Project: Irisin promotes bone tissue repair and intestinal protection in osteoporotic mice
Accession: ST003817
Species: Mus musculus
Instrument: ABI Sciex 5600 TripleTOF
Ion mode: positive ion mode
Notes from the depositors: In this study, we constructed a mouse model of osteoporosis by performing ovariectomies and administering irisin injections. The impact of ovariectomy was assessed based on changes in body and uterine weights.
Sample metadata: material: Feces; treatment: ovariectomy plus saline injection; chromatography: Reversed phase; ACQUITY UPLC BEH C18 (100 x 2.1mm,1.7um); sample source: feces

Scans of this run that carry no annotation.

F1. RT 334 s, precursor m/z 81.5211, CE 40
(53.0395 21) (56.9656 6) (65.0394 4) (66.0472 4) (67.9815 7) (79.0550 100)

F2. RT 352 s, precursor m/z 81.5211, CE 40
(53.0395 25) (56.9655 7) (65.0393 4) (66.0471 4) (69.0720 4) (79.0550 100)

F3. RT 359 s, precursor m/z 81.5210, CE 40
(53.0395 24) (56.9656 6) (65.0393 5) (66.0473 4) (79.0550 100)

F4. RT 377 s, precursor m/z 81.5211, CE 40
(53.0395 22) (56.9655 6) (65.0393 5) (66.0471 5) (79.0550 100)

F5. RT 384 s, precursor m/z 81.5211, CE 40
(53.0395 23) (56.9657 8) (65.0393 5) (66.0473 5) (79.0550 100)

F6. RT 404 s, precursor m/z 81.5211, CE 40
(53.0395 22) (56.9656 7) (65.0394 5) (66.0472 5) (79.0549 100)

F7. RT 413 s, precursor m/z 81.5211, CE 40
(53.0395 20) (56.9655 6) (65.0393 5) (66.0471 5) (79.0549 100)

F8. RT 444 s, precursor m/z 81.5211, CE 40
(53.0395 23) (56.9655 6) (65.0395 4) (66.0470 4) (79.0549 100)

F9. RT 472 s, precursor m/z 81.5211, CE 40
(53.0395 26) (56.9656 5) (65.0395 5) (66.0473 4) (79.0550 100)

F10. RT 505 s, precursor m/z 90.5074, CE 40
(65.0393 21) (72.0816 100) (73.0292 4) (73.0484 14)

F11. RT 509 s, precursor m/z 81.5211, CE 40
(53.0394 26) (56.9655 4) (65.0393 5) (66.0471 6) (79.0549 100)

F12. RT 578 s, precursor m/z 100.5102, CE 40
(55.0551 100) (56.0584 5) (83.0863 4)
